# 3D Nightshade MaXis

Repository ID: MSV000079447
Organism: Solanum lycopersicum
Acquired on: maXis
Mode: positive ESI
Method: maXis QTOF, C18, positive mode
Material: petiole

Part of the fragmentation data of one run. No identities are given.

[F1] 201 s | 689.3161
[145.0506,7],
[155.1227,9],
[191.0703,9],
[220.0966,7],
[397.3045,12],
[423.0859,8],
[470.2218,9],
[595.2889,9],
[672.2988,8],
[689.3143,100]

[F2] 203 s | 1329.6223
[145.0504,26],
[163.0594,26],
[181.1250,21],
[215.1801,24],
[399.3250,22],
[415.3193,100],
[416.3230,28],
[417.3352,78],
[418.3383,31],
[579.3884,22]

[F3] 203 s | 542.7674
[145.0501,9],
[163.0594,7],
[412.3192,8],
[414.3350,17],
[415.3390,12],
[416.3486,8],
[533.7650,14],
[534.2576,11],
[534.7579,7],
[542.7679,100]

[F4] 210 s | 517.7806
[97.0294,5],
[115.0405,5],
[127.0406,5],
[133.0511,4],
[145.0510,14],
[163.0614,10],
[255.2113,9],
[416.3531,100],
[417.3567,25],
[418.3585,4]

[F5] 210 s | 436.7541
[97.0303,3],
[127.0403,5],
[145.0506,6],
[161.1327,4],
[163.0615,5],
[255.2113,5],
[273.2218,4],
[416.3527,100],
[417.3561,22],
[418.3581,4]

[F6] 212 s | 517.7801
[97.0292,5],
[115.0402,6],
[127.0400,6],
[133.0509,6],
[145.0505,18],
[161.1322,4],
[163.0610,15],
[255.2114,8],
[416.3527,100],
[417.3557,25]

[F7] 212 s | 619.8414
[145.0509,6],
[163.0609,4],
[416.3515,5],
[457.2047,7],
[477.9879,4],
[528.7718,100],
[529.2729,51],
[529.7735,16],
[540.0052,9],
[578.4020,7]

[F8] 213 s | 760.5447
[255.2107,10],
[435.2735,3],
[528.7706,4],
[529.2736,2],
[560.3945,4],
[576.3868,3],
[578.4044,100],
[579.4075,28],
[580.4103,7]

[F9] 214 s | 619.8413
[145.0505,5],
[416.3515,5],
[457.2065,9],
[477.9893,6],
[528.7711,100],
[529.2722,59],
[529.7731,19],
[540.0049,16],
[558.0143,6],
[578.4023,8]

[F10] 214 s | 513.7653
[115.0414,12],
[127.0397,10],
[145.0495,14],
[161.1333,9],
[163.0610,13],
[255.2120,19],
[416.3523,81],
[417.3518,12],
[442.1994,15],
[513.7648,100]

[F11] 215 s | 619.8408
[145.0503,7],
[457.2037,9],
[475.9918,7],
[477.9879,12],
[528.7706,100],
[529.2722,56],
[529.7726,15],
[540.0049,33],
[558.0145,8],
[578.4031,9]

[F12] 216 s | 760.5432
[255.2101,10],
[273.2216,3],
[435.2739,4],
[528.7655,4],
[560.3948,5],
[576.3889,5],
[578.4030,100],
[579.4062,34],
[580.4087,9],
[581.4117,3]

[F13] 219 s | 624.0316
[393.9706,3],
[413.9756,2],
[455.9863,2],
[475.9923,3],
[477.9893,5],
[540.0056,14],
[541.0063,2],
[558.0148,5],
[622.0286,100],
[624.0335,3]

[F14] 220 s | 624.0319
[393.9716,3],
[415.9724,2],
[455.9894,3],
[475.9942,3],
[477.9885,5],
[540.0057,12],
[558.0150,4],
[622.0290,100],
[624.0322,2]

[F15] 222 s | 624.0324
[393.9698,3],
[413.9745,2],
[455.9857,3],
[475.9933,3],
[477.9876,5],
[540.0057,11],
[558.0154,4],
[622.0295,100]

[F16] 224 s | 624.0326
[331.9539,3],
[393.9701,3],
[413.9770,2],
[455.9857,3],
[475.9915,4],
[477.9890,5],
[540.0055,13],
[541.0076,2],
[558.0150,5],
[622.0290,100]

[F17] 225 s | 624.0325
[331.9543,2],
[393.9692,3],
[415.9718,3],
[455.9868,3],
[475.9938,4],
[477.9891,7],
[540.0058,13],
[558.0146,4],
[622.0288,100],
[624.0317,2]

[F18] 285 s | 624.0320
[331.9539,2],
[393.9701,3],
[413.9755,2],
[455.9870,2],
[475.9927,3],
[477.9891,5],
[540.0051,12],
[558.0143,4],
[622.0283,100],
[624.0314,3]

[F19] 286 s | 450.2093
[105.0706,9],
[159.1068,3],
[188.1448,34],
[206.1538,4],
[270.1478,5],
[330.1660,16],
[331.1674,3],
[390.1882,50],
[391.1911,8],
[450.2091,100]

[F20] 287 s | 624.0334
[393.9709,3],
[415.9703,2],
[455.9860,3],
[475.9935,3],
[477.9875,6],
[540.0058,12],
[558.0143,3],
[622.0281,100]

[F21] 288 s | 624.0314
[331.9531,2],
[393.9690,3],
[415.9720,2],
[455.9865,3],
[475.9915,3],
[477.9876,5],
[540.0048,12],
[558.0155,4],
[622.0290,100],
[624.0309,2]

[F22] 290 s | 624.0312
[351.9594,2],
[393.9697,3],
[415.9715,2],
[455.9861,3],
[475.9922,3],
[477.9889,4],
[540.0054,13],
[558.0157,5],
[622.0294,100],
[624.0323,2]

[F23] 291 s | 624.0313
[331.9544,2],
[393.9693,4],
[455.9858,3],
[475.9919,3],
[477.9881,5],
[540.0051,13],
[558.0157,4],
[622.0289,100],
[624.0334,2]

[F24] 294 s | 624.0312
[331.9531,3],
[393.9694,3],
[415.9728,3],
[455.9870,3],
[475.9917,3],
[477.9879,6],
[540.0048,12],
[558.0150,5],
[622.0287,100],
[624.0306,2]

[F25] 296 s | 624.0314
[331.9546,2],
[393.9700,4],
[413.9748,2],
[455.9857,3],
[475.9934,4],
[477.9875,5],
[540.0054,13],
[558.0157,4],
[622.0286,100],
[624.0331,3]

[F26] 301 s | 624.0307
[393.9700,3],
[415.9723,2],
[455.9864,3],
[475.9920,2],
[477.9891,5],
[540.0047,13],
[558.0146,4],
[622.0289,100],
[624.0319,3]

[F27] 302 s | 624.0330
[393.9698,3],
[413.9760,2],
[455.9866,2],
[475.9926,3],
[477.9890,5],
[540.0058,14],
[541.0048,2],
[558.0157,5],
[622.0289,100],
[624.0324,3]

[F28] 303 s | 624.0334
[393.9692,4],
[413.9761,3],
[415.9713,2],
[455.9873,2],
[475.9915,4],
[477.9885,6],
[540.0056,13],
[558.0137,6],
[622.0289,100],
[624.0325,3]

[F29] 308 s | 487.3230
[367.1357,8],
[445.2788,7],
[487.3238,100]

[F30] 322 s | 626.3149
[183.1187,7],
[266.1914,18],
[344.2210,6],
[394.9763,7],
[477.9862,8],
[541.0110,18],
[559.0217,10],
[622.0223,9],
[623.0308,100],
[624.0290,23]

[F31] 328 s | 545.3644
[503.3169,5],
[545.3647,100]

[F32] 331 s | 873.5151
[317.1421,52],
[318.1465,12],
[335.1532,100],
[336.1569,20],
[337.1562,6],
[353.1626,31],
[354.1679,8],
[539.2656,23],
[595.3285,59],
[596.3314,18]

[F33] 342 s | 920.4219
[565.9553,21],
[620.3286,19],
[677.9746,56],
[680.3391,23],
[741.3588,21],
[789.9875,100],
[800.3803,20],
[860.3915,37],
[861.4011,22],
[920.4232,45]

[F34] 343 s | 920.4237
[453.9421,55],
[565.9590,52],
[620.3068,44],
[677.9714,100],
[740.3608,64],
[789.9926,92],
[800.3768,96],
[860.4015,70],
[861.4025,58],
[920.4240,88]

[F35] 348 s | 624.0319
[331.9559,3],
[393.9709,4],
[415.9713,4],
[455.9867,4],
[475.9916,4],
[477.9878,6],
[540.0048,16],
[558.0151,6],
[622.0292,100],
[624.0316,3]

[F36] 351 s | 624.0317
[393.9699,4],
[413.9773,2],
[415.9726,2],
[455.9850,4],
[475.9924,3],
[477.9872,6],
[540.0052,13],
[558.0164,5],
[622.0297,100],
[624.0320,2]

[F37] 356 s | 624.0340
[393.9688,3],
[413.9754,2],
[415.9735,2],
[455.9857,2],
[475.9918,4],
[477.9879,6],
[540.0056,13],
[558.0150,6],
[622.0290,100],
[624.0319,4]

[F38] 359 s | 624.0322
[331.9534,3],
[393.9703,4],
[415.9715,3],
[455.9872,3],
[475.9928,3],
[477.9875,5],
[540.0062,12],
[558.0145,4],
[622.0289,100],
[624.0329,2]

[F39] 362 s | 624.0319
[331.9536,2],
[393.9701,3],
[413.9747,2],
[455.9878,3],
[475.9928,3],
[477.9893,6],
[540.0043,12],
[558.0151,4],
[622.0287,100],
[624.0308,2]

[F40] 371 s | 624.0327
[331.9545,2],
[393.9695,4],
[415.9723,3],
[455.9866,3],
[475.9917,3],
[477.9890,6],
[540.0043,14],
[541.0054,2],
[558.0172,6],
[622.0291,100]

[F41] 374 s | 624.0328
[393.9699,4],
[413.9752,2],
[415.9722,3],
[455.9868,3],
[475.9923,3],
[477.9870,5],
[540.0037,11],
[558.0145,5],
[622.0280,100],
[624.0338,3]

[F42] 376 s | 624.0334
[393.9693,3],
[413.9748,3],
[415.9720,2],
[455.9860,3],
[475.9929,3],
[477.9885,6],
[540.0045,13],
[558.0142,5],
[622.0288,100],
[624.0328,2]

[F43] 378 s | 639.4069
[579.3139,4],
[637.3151,5],
[639.4050,100]

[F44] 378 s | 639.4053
[553.3008,3],
[639.4058,100]

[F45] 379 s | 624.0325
[331.9521,2],
[393.9708,4],
[415.9717,3],
[455.9872,3],
[475.9921,4],
[477.9893,5],
[540.0057,12],
[558.0162,4],
[622.0284,100],
[624.0313,3]

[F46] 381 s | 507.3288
[421.2144,4],
[449.2478,3],
[505.2904,3],
[507.3280,100]

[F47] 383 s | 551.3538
[425.2153,4],
[431.2376,3],
[491.2648,5],
[492.2926,6],
[549.4005,3],
[551.3549,100]

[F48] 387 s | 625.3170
[191.1071,10],
[209.1188,6],
[251.1272,9],
[371.1696,4],
[477.9873,9],
[540.0029,14],
[541.0051,6],
[622.0280,100],
[623.0298,32],
[625.3152,7]

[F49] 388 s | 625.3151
[191.1076,11],
[209.1199,5],
[393.9694,6],
[415.9691,6],
[477.9893,8],
[540.0062,15],
[558.0151,5],
[622.0280,100],
[623.0306,34],
[625.3169,9]

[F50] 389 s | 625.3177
[191.1071,15],
[209.1179,6],
[251.1275,10],
[393.9695,7],
[477.9890,8],
[540.0052,16],
[541.0085,5],
[622.0278,100],
[623.0311,27],
[625.3176,12]

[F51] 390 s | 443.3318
[153.0910,5],
[169.0257,7],
[190.1243,6],
[208.1332,4],
[218.1163,5],
[236.1272,26],
[254.1394,13],
[310.2030,6],
[441.3172,5],
[443.3346,100]

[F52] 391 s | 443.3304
[147.1149,6],
[153.0906,6],
[190.1206,8],
[208.1362,5],
[218.1181,8],
[236.1286,25],
[237.1297,8],
[254.1405,17],
[313.2739,8],
[443.3328,100]

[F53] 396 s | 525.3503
[175.1360,5],
[177.1137,5],
[325.2094,9],
[327.2005,7],
[389.2523,5],
[447.2957,6],
[465.3294,7],
[505.3295,5],
[509.4003,7],
[525.3489,100]

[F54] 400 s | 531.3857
[299.1457,2],
[365.1908,3],
[472.2726,3],
[529.3243,2],
[531.3859,100]

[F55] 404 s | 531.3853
[236.1655,3],
[264.1618,4],
[290.2089,5],
[365.1931,14],
[366.1972,6],
[528.7738,4],
[529.3246,3],
[531.3854,100]

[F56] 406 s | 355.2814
[109.1015,2],
[136.1134,10],
[137.0977,4],
[155.1065,9],
[164.1084,9],
[165.1111,3],
[182.1185,11],
[183.1215,3],
[200.1309,7],
[355.2812,100]

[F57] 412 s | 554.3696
[175.1368,5],
[234.1498,7],
[260.1632,9],
[262.1430,13],
[278.1739,12],
[280.1568,7],
[290.1376,6],
[308.1494,12],
[440.2275,6],
[554.3691,100]

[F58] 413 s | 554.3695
[216.1428,8],
[234.1469,12],
[264.1596,8],
[272.1294,10],
[290.1381,8],
[308.1478,16],
[447.2948,8],
[469.3434,8],
[529.3631,8],
[554.3708,100]

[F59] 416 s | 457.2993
[181.0437,5],
[219.8289,9],
[236.1608,6],
[293.1723,35],
[294.1770,7],
[345.1763,17],
[346.1769,4],
[397.2827,5],
[398.2844,4],
[457.2968,100]

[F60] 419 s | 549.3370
[223.0937,5],
[235.1330,5],
[236.1402,4],
[245.1781,6],
[488.3009,7],
[489.2837,5],
[491.2909,6],
[549.3375,100]

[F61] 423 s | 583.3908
[117.0930,5],
[313.2024,9],
[331.2099,6],
[389.2498,8],
[447.2889,6],
[505.3321,4],
[558.0139,5],
[583.3913,100]

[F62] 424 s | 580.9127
[117.0916,84],
[157.1021,47],
[313.1986,66],
[331.2082,52],
[371.2385,49],
[389.2493,78],
[447.2909,80],
[505.3315,100],
[563.3725,55],
[564.3875,47]

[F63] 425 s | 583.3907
[175.1323,4],
[331.2087,9],
[371.2373,3],
[389.2521,10],
[447.2961,10],
[503.3105,3],
[505.3353,7],
[563.3763,4],
[583.3912,100]

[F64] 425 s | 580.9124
[117.0947,41],
[157.1034,40],
[175.1341,38],
[313.1989,53],
[331.2081,27],
[389.2503,100],
[447.2935,62],
[505.3378,53],
[563.3762,33],
[579.4037,33]

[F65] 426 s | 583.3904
[117.0908,5],
[186.1193,4],
[193.0850,5],
[389.2545,6],
[447.2924,7],
[448.2933,4],
[505.3346,5],
[558.0134,4],
[563.3788,4],
[583.3900,100]

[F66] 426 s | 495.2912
[185.0805,42],
[323.1439,5],
[383.1690,14],
[435.2657,16],
[495.2912,100]

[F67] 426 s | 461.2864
[262.1808,5],
[335.1449,5],
[461.2861,100]

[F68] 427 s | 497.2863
[139.0756,3],
[185.0810,10],
[251.0920,3],
[383.1700,5],
[495.2911,22],
[497.2859,100]

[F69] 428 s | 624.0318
[393.9699,5],
[413.9760,3],
[415.9690,3],
[455.9876,4],
[475.9933,4],
[477.9882,6],
[540.0049,15],
[558.0143,6],
[622.0288,100],
[624.0314,3]

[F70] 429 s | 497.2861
[139.0757,15],
[167.0697,17],
[185.0820,20],
[211.0970,8],
[294.1317,6],
[383.1642,7],
[435.2706,23],
[436.2683,7],
[495.2916,62],
[497.2873,100]

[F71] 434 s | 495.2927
[139.0775,7],
[167.0709,23],
[168.0752,7],
[183.0646,13],
[185.0817,36],
[323.1480,7],
[381.1537,8],
[435.2707,20],
[493.2741,25],
[495.2910,100]

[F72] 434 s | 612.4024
[175.1331,6],
[313.1939,7],
[389.2524,6],
[500.2627,6],
[552.3777,9],
[592.2604,8],
[609.2610,10],
[610.2765,9],
[612.4057,100]

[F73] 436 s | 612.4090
[186.1288,4],
[280.1551,4],
[308.1514,6],
[389.2489,7],
[390.2551,5],
[447.2885,10],
[505.3274,5],
[609.2720,7],
[610.2726,9],
[612.4113,100]

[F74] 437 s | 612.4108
[117.0927,5],
[157.1022,5],
[389.2485,10],
[445.2718,5],
[447.2923,7],
[505.3308,6],
[563.3724,7],
[609.2701,5],
[610.2604,6],
[612.4131,100]

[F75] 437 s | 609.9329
[157.1225,37],
[175.1346,48],
[186.1252,43],
[331.2110,55],
[389.2519,84],
[447.2921,69],
[505.3376,100],
[548.3453,42],
[563.3738,57],
[564.3716,39]

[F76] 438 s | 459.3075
[266.1861,2],
[378.3073,1],
[457.3474,12],
[459.3068,100]

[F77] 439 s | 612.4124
[157.1022,4],
[175.1309,5],
[313.1964,6],
[340.2148,5],
[389.2506,8],
[420.1613,5],
[447.2943,10],
[505.3317,6],
[563.3770,8],
[612.4124,100]

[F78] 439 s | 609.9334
[175.1340,70],
[313.1982,58],
[331.2101,35],
[389.2488,97],
[390.2527,37],
[447.2893,80],
[505.3305,100],
[563.3726,53],
[608.3802,33]

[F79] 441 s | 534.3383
[165.0857,5],
[213.0759,6],
[222.1119,5],
[304.1891,6],
[394.3297,5],
[422.2112,15],
[423.2166,4],
[475.2967,8],
[478.2798,6],
[534.3372,100]

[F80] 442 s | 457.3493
[121.1046,2],
[135.1170,2],
[259.2414,4],
[457.3499,100]

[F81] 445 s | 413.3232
[102.0563,4],
[153.0530,4],
[172.0616,11],
[214.1816,3],
[284.1882,5],
[411.3119,3],
[413.3231,100]

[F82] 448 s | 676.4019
[242.1531,13],
[260.1638,30],
[288.1594,14],
[306.1694,46],
[307.1724,12],
[504.2570,11],
[556.3594,12],
[616.3810,23],
[617.3816,12],
[676.3997,100]

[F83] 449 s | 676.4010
[260.1636,29],
[261.1668,15],
[288.1607,19],
[289.1638,12],
[306.1704,37],
[307.1715,12],
[444.2328,16],
[504.2565,11],
[616.3823,27],
[676.3980,100]

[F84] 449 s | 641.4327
[117.0905,5],
[157.1018,7],
[175.1365,5],
[389.2492,13],
[447.2930,5],
[448.2939,4],
[505.3327,6],
[545.3708,5],
[563.3733,5],
[641.4335,100]

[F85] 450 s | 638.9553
[117.0930,46],
[157.1225,41],
[255.1566,40],
[331.2082,52],
[389.2498,100],
[447.2944,76],
[505.3342,68],
[563.3718,54],
[621.4132,53],
[636.4049,42]

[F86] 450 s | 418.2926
[155.0711,5],
[169.0481,3],
[183.0652,3],
[187.0948,4],
[252.1238,3],
[304.1546,4],
[306.1671,23],
[307.1706,3],
[416.2778,9],
[418.2930,100]

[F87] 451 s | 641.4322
[117.0931,6],
[175.1333,7],
[255.1562,6],
[313.1996,6],
[389.2529,9],
[447.2956,6],
[503.3207,5],
[505.3327,7],
[563.3717,5],
[641.4333,100]

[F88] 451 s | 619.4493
[331.9547,20],
[351.9579,12],
[393.9687,30],
[413.9758,17],
[415.9729,17],
[455.9879,25],
[475.9912,27],
[477.9906,46],
[540.0051,100],
[558.0150,38]

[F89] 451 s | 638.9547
[175.1339,56],
[313.2008,34],
[331.2091,35],
[389.2519,100],
[447.2915,53],
[503.3181,34],
[505.3310,67],
[507.3437,31],
[563.3800,52],
[636.4052,52]

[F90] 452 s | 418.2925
[153.0554,2],
[306.1669,15],
[307.1722,3],
[416.2753,2],
[418.2924,100]

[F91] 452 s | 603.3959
[239.0938,12],
[279.2068,14],
[325.2119,19],
[362.1957,15],
[387.2622,12],
[409.2675,30],
[491.2726,15],
[543.3751,47],
[544.3800,14],
[603.3954,100]

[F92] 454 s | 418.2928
[234.1126,1],
[304.1517,4],
[306.1679,14],
[307.1686,2],
[416.2757,4],
[418.2921,100]

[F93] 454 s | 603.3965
[279.2038,10],
[325.2127,15],
[362.1922,11],
[409.2702,21],
[431.2492,11],
[491.2737,12],
[521.3983,15],
[543.3750,30],
[544.3759,11],
[603.3950,100]

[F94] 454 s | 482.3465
[163.1135,13],
[181.1212,8],
[190.1232,25],
[208.1340,15],
[218.1195,17],
[236.1291,100],
[237.1308,18],
[254.1391,30],
[255.1427,7],
[310.2015,8]

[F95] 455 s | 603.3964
[239.0921,12],
[250.1461,11],
[325.2108,18],
[361.2097,8],
[409.2686,17],
[491.2725,25],
[521.3916,18],
[543.3741,34],
[544.3801,15],
[603.3972,100]

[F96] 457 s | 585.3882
[260.1288,9],
[262.1420,11],
[280.1555,13],
[281.1404,10],
[317.1880,19],
[421.2558,100],
[422.2592,24],
[525.3606,9],
[528.3283,14],
[585.3842,34]

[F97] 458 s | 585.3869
[214.1199,9],
[260.1273,16],
[278.1381,12],
[280.1533,10],
[281.1400,13],
[317.1854,20],
[335.1971,11],
[421.2540,100],
[422.2579,32],
[585.3887,55]

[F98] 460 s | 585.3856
[205.1702,15],
[289.1914,19],
[293.1707,14],
[317.1850,22],
[335.1988,14],
[413.2416,9],
[421.2556,100],
[422.2586,23],
[525.3626,12],
[585.3848,71]

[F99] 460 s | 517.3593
[247.1079,9],
[275.1747,6],
[303.1694,5],
[321.1762,5],
[405.2368,15],
[406.2367,7],
[458.3181,5],
[490.3472,7],
[515.3884,31],
[517.3591,100]

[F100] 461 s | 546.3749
[190.1248,7],
[217.1228,13],
[235.1342,8],
[258.1476,14],
[276.1587,26],
[322.1626,7],
[378.2300,6],
[434.2507,21],
[435.2549,7],
[546.3743,100]
